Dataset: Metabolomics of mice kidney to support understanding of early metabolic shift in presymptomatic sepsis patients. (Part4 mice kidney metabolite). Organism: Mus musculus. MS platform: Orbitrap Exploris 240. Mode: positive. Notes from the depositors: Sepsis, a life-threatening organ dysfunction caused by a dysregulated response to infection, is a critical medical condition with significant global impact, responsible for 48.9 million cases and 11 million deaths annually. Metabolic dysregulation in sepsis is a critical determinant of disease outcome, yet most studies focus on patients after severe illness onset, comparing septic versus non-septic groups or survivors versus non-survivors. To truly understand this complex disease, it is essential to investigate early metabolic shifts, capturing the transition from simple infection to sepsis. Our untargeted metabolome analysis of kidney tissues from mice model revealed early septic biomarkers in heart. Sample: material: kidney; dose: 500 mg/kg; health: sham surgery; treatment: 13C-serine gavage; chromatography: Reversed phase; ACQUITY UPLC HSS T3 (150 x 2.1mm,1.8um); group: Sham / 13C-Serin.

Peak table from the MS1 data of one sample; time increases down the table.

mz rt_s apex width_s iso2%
225.043 437 7.2e5 3 -
189.112 437 7.1e5 3 -
203.128 437 6.9e5 3 -
223.130 437 6.9e5 3 -
133.101 437 6.4e5 3 -
171.102 437 6.2e5 3 -
776.147 437 5.6e5 5 -
123.117 437 5.4e5 10 -
690.619 437 5.3e5 3 -
740.427 437 5.3e5 3 -
93.070 437 5.0e5 3 -
202.144 437 4.6e5 3 -
691.372 437 3.7e5 3 -
183.102 437 3.5e5 15 -
737.593 437 2.7e5 5 -
142.123 437 2.3e5 3 -
626.867 437 8.2e5 3 -
651.352 437 7.9e5 3 -
651.603 437 6.1e5 3 -
776.198 437 6.0e5 9 -
651.102 437 4.3e5 3 -
867.457 437 2.8e5 3 -
819.158 437 2.7e5 7 -
158.027 437 1.8e5 160 -
210.110 437 1.8e5 7 -
200.107 437 1.8e5 4 -
118.979 437 1.4e5 9 -
819.323 438 4.7e5 4 -
776.254 438 4.6e5 4 -
227.091 438 4.5e5 3 -
195.138 438 4.0e5 7 -
819.266 438 3.6e5 6 -
819.376 438 3.0e5 5 -
842.057 438 2.2e5 3 -
185.115 439 7.5e5 3 -
776.306 439 6.4e5 5 -
83.085 439 5.9e5 4 -
819.433 439 5.0e5 4 -
776.409 439 3.2e5 9 -
776.359 439 3.2e5 5 -
808.992 439 2.9e5 7 -
155.107 439 8.8e5 7 -
195.099 439 5.4e5 4 -
173.117 439 4.9e5 5 -
154.123 439 3.1e5 3 -
137.096 439 2.0e5 7 -
380.252 440 9.4e5 4 -
213.160 440 3.4e5 3 -
383.264 440 2.0e5 3 -
241.143 440 1.7e5 3 -
173.961 440 1.4e5 6 -
382.837 440 1.3e5 12 -
129.091 441 9.0e5 3 -
819.212 441 3.2e5 7 -
213.149 441 2.9e5 13 -
198.149 442 1.3e6 3 -
775.966 442 4.2e5 3 -
228.150 442 1.9e5 3 -
651.368 442 9.4e5 3 -
792.307 442 7.8e5 3 -
792.196 442 7.1e5 3 -
177.127 442 7.0e5 3 -
745.504 442 5.9e5 3 -
745.390 442 5.2e5 2 -
186.149 442 4.6e5 6 -
776.074 442 4.3e5 4 -
863.134 442 3.7e5 3 -
891.342 442 3.5e5 3 -
872.960 442 3.2e5 3 -
89.071 443 1.3e6 3 -
713.277 443 7.6e5 3 -
713.376 443 6.7e5 3 -
227.212 443 5.1e5 3 -
713.076 443 4.5e5 3 -
758.401 443 4.3e5 5 -
341.244 443 4.2e5 3 -
891.468 443 4.1e5 3 -
838.316 443 3.9e5 3 -
838.439 443 3.7e5 3 -
758.302 443 3.2e5 3 -
183.138 443 1.3e6 3 -
207.159 443 1.2e6 3 -
222.146 443 1.2e6 3 -
792.418 443 1.0e6 3 -
856.947 443 9.2e5 3 -
201.149 443 7.5e5 3 -
165.127 443 6.4e5 3 -
334.178 443 6.0e5 3 -
713.176 443 6.0e5 3 -
685.659 443 5.5e5 3 -
737.495 443 5.1e5 7 -
857.199 443 4.9e5 3 -
85.065 443 4.0e5 3 -
113.096 443 4.0e5 3 -
685.760 443 3.8e5 3 -
165.091 443 2.4e5 7 -
737.389 443 2.2e5 3 -
265.070 444 1.5e6 3 -
289.212 444 1.4e6 3 -
95.085 444 9.6e5 3 -
761.733 444 9.4e5 4 -
761.510 444 6.0e5 6 -
225.043 444 4.8e5 3 -
685.860 444 4.0e5 4 -
119.085 444 3.7e5 5 -
856.573 444 3.4e5 4 -
636.693 445 8.7e5 3 -
761.621 445 7.6e5 4 -
187.133 445 3.5e5 3 -
663.960 445 1.3e6 3 -
780.012 445 3.4e5 3 -
236.907 445 2.5e5 23 -
123.080 445 2.1e5 13 -
355.137 446 1.2e6 3 -
705.990 446 1.1e6 3 -
777.962 446 1.1e6 3 -
875.081 446 1.0e6 3 -
700.566 446 8.1e5 3 -
856.701 446 6.3e5 6 -
762.069 446 5.9e5 5 -
777.851 446 5.4e5 3 -
804.755 446 3.7e5 3 -
700.669 446 3.7e5 3 -
778.073 447 1.5e6 5 -
651.954 447 1.4e6 3 -
814.691 447 1.3e6 5 -
875.332 447 1.2e6 3 -
652.354 447 1.1e6 4 -
875.207 447 1.0e6 3 -
700.467 447 1.0e6 3 -
911.007 447 9.9e5 3 -
875.459 447 9.7e5 5 -
910.004 447 9.6e5 3 -
705.790 447 9.2e5 3 -
814.440 447 8.5e5 3 -
700.366 447 7.9e5 3 -
778.408 447 6.9e5 3 -
706.191 447 6.6e5 3 -
706.390 447 4.8e5 3 -
739.590 447 3.9e5 3 -
90.977 447 3.0e5 13 -
203.128 447 2.4e5 4 -
372.286 447 4.3e5 3 -
149.023 447 2.1e5 11 -
748.222 448 7.1e5 5 -
81.070 448 3.0e5 7 -
664.537 449 5.9e5 3 -
786.217 449 1.4e6 3 -
640.195 449 9.9e5 3 -
797.644 449 9.7e5 3 -
778.629 449 9.5e5 2 -
779.631 449 9.4e5 3 -
780.030 449 8.5e5 2 -
167.107 449 5.1e5 6 -
797.048 449 4.9e5 5 -
203.086 450 5.7e5 7 -
906.298 451 9.2e5 3 -
906.631 451 6.2e5 6 -
293.196 451 5.0e5 3 -
798.124 452 6.7e5 3 -
798.271 452 5.1e5 7 -
170.117 452 2.7e5 12 -
784.040 453 6.8e5 5 -
783.638 453 5.6e5 3 -
784.239 453 4.4e5 3 -
212.164 453 1.4e6 3 -
783.840 453 9.2e5 3 -
158.027 454 1.2e6 3 -
236.072 454 1.2e6 3 -
209.154 454 3.0e5 4 -
109.065 455 6.7e5 3 -
197.151 455 6.0e5 3 -
215.164 455 2.7e5 6 -
744.026 455 1.5e6 3 -
620.189 455 1.4e6 3 -
347.170 455 1.4e6 3 -
619.521 455 1.4e6 3 -
743.225 455 1.4e6 3 -
268.188 455 1.0e6 3 -
236.162 455 5.5e5 3 -
878.651 456 1.4e6 3 -
798.957 456 1.4e6 3 -
798.775 456 1.3e6 3 -
878.853 456 1.2e6 3 -
878.453 456 9.5e5 2 -
732.379 456 7.2e5 3 -
799.322 456 6.7e5 3 -
207.138 456 6.6e5 3 -
164.984 456 2.4e5 9 -
799.139 457 1.0e6 3 -
216.196 457 1.0e6 3 -
879.053 457 7.9e5 3 -
238.178 457 5.1e5 3 -
185.117 457 4.1e5 8 -
203.128 457 1.3e6 3 -
181.122 457 9.3e5 3 -
461.291 457 9.0e5 2 -
225.110 457 5.6e5 3 -
217.143 457 3.5e5 9 -
483.304 458 8.4e5 3 -
505.317 458 7.7e5 3 -
527.330 458 7.3e5 3 -
381.254 459 1.1e6 3 -
549.344 459 7.8e5 3 -
593.370 459 4.2e5 3 -
819.853 459 1.5e6 3 -
205.143 459 1.4e6 3 -
683.880 459 1.1e6 3 -
820.454 459 1.0e6 4 -
683.211 459 7.2e5 3 -
205.122 459 3.7e5 3 -
201.149 459 3.6e5 7 -
169.122 459 2.8e5 17 -
382.837 459 2.8e5 70 -
88.968 459 2.1e5 7 -
819.652 460 8.8e5 3 -
223.133 460 8.6e5 3 -
144.138 460 6.8e5 3 -
241.141 460 6.7e5 3 -
186.149 460 6.5e5 4 -
187.133 460 3.7e5 3 -
381.298 460 2.7e5 7 -
271.190 460 2.4e5 5 -
311.183 460 2.3e5 4 -
239.164 460 2.0e5 6 -
257.222 461 1.2e6 3 -
337.116 461 7.5e5 3 -
315.134 461 6.0e5 3 -
264.873 461 2.3e5 10 -
384.296 461 1.3e6 5 -
163.075 461 1.1e6 3 -
367.269 461 9.7e5 5 -
261.110 461 4.1e5 3 -
239.128 461 3.7e5 3 -
682.290 461 3.1e5 5 -
436.254 461 2.5e5 3 -
226.952 461 2.1e5 7 -
312.326 461 2.0e5 5 -
195.138 461 2.0e5 3 -
75.044 462 2.2e5 11 -
353.266 463 2.7e5 5 -
123.117 463 1.9e5 3 -
267.195 463 4.9e5 3 -
233.117 463 4.3e5 5 -
249.185 463 2.4e5 3 -
378.213 464 1.3e6 3 -
299.062 464 1.1e6 3 -
495.224 464 1.1e6 3 -
113.060 465 9.8e5 4 -
304.176 465 8.9e5 3 -
199.180 465 4.7e5 6 -
246.222 465 4.1e5 3 -
815.502 465 4.0e5 5 -
893.856 465 4.0e5 3 -
90.977 465 3.8e5 76 -
243.195 465 1.4e6 3 -
891.660 465 1.4e6 3 -
810.508 465 1.3e6 3 -
177.055 465 1.2e6 2 -
891.458 465 1.2e6 5 -
242.211 465 1.1e6 3 -
227.212 465 8.9e5 3 -
891.256 465 7.2e5 5 -
151.148 465 3.6e5 3 -
97.101 465 3.6e5 3 -
891.358 466 1.1e6 3 -
810.872 466 8.6e5 3 -
249.149 466 8.0e5 7 -
95.085 466 7.0e5 5 -
235.133 466 6.7e5 7 -
810.327 466 5.9e5 4 -
810.962 466 5.1e5 3 -
241.178 467 9.3e5 3 -
255.158 467 5.8e5 7 -
127.112 467 4.4e5 3 -
617.357 467 4.7e5 3 -
123.080 467 2.0e5 19 -
195.138 468 4.5e5 7 -
217.143 468 3.4e5 3 -
167.107 468 2.4e5 16 -
346.223 468 7.9e5 3 -
175.112 468 7.2e5 3 -
191.164 468 5.5e5 3 -
227.164 468 4.3e5 7 -
225.043 469 9.0e5 3 -
237.079 469 6.6e5 3 -
264.055 469 5.8e5 3 -
260.222 469 5.6e5 3 -
219.138 469 3.7e5 4 -
183.138 469 3.1e5 7 -
269.174 469 2.1e5 16 -
240.196 470 4.9e5 3 -
215.164 470 4.1e5 5 -
450.825 470 2.1e5 59 -
265.104 470 1.1e6 3 -
170.154 470 7.2e5 3 -
237.157 470 6.7e5 3 -
241.141 470 4.9e5 3 -
304.894 470 4.4e5 75 -
201.149 470 3.2e5 3 -
99.044 470 1.7e5 3 -
308.171 471 5.8e5 3 -
237.147 471 5.2e5 4 -
81.070 471 4.5e5 4 -
197.154 471 3.0e5 19 -
137.132 471 2.8e5 3 -
100.076 471 2.5e5 8 -
185.154 471 2.3e5 8 -
317.244 472 6.8e5 3 -
442.338 472 5.3e5 4 -
102.091 472 3.2e5 5 -
153.127 472 2.0e5 6 -
281.174 472 1.9e5 10 -
141.102 472 1.6e5 59 -
254.994 472 6.2e5 3 -
348.990 472 6.2e5 3 -
176.989 472 5.4e5 3 -
236.907 472 3.6e5 75 -
264.873 472 2.7e5 87 -
268.238 472 1.8e5 4 -
212.165 472 1.6e5 5 -
167.143 472 1.5e5 6 -
534.255 473 1.1e6 3 -
350.987 473 6.4e5 3 -
98.984 473 6.1e5 3 -
128.071 473 1.7e5 57 -
116.107 473 1.7e5 56 -
123.092 473 1.6e5 57 -
325.199 473 1.4e5 5 -
392.228 474 5.1e5 3 -
244.206 474 3.5e5 3 -
207.174 474 1.6e5 19 -
253.143 474 2.0e5 5 -
308.186 475 3.8e5 3 -
266.139 476 7.9e5 3 -
202.180 476 6.8e5 3 -
210.185 476 2.5e5 3 -
264.193 476 2.0e5 3 -
267.925 476 1.6e5 51 -
620.292 476 9.3e5 3 -
242.212 476 4.4e5 4 -
803.016 476 3.7e5 4 -
388.254 476 1.3e5 52 -
183.174 477 1.8e5 15 -
169.086 477 1.6e5 59 -
221.117 477 1.5e5 4 -
396.275 478 3.5e5 3 -
803.159 478 3.1e5 3 -
803.303 478 2.9e5 5 -
163.075 478 1.9e5 5 -
81.070 478 1.4e6 3 -
139.148 478 1.4e6 3 -
177.127 478 9.5e5 3 -
135.080 478 6.6e5 3 -
309.204 478 6.3e5 4 -
97.101 478 5.8e5 3 -
179.107 478 5.6e5 3 -
277.178 478 3.8e5 4 -
241.180 478 3.3e5 3 -
263.163 478 1.3e5 4 -
249.185 479 6.2e5 7 -
223.169 479 3.7e5 11 -
205.159 479 3.7e5 4 -
427.317 479 3.2e5 3 -
187.148 479 3.0e5 4 -
240.196 480 2.0e5 3 -
123.055 480 1.5e5 51 -
225.196 480 1.4e6 3 -
209.154 480 1.3e6 3 -
228.268 480 7.6e5 4 -
213.148 480 2.9e5 18 -
307.188 480 2.7e5 3 -
267.195 480 2.7e5 16 -
213.185 480 2.2e5 18 -
490.265 481 3.8e5 3 -
181.122 481 3.0e5 5 -
285.206 481 2.4e5 5 -
339.214 481 2.1e5 3 -
318.281 482 4.4e5 3 -
295.190 482 3.7e5 3 -
446.239 482 3.6e5 3 -
299.062 482 3.2e5 5 -
297.242 482 2.8e5 6 -
196.170 482 1.9e5 43 -
313.077 482 1.6e5 5 -
500.380 482 1.4e5 5 -
198.185 482 5.0e5 3 -
382.301 482 2.5e5 15 -
287.233 482 1.6e5 3 -
376.298 483 6.2e5 22 -
369.384 483 3.1e5 16 -
288.290 484 9.9e5 7 -
227.201 484 6.4e5 4 -
384.275 484 3.6e5 5 -
701.062 484 2.6e5 3 -
210.185 484 2.6e5 3 -
258.206 484 1.9e5 3 -
302.269 484 1.3e6 3 -
381.298 484 1.1e6 13 -
119.086 484 5.0e5 3 -
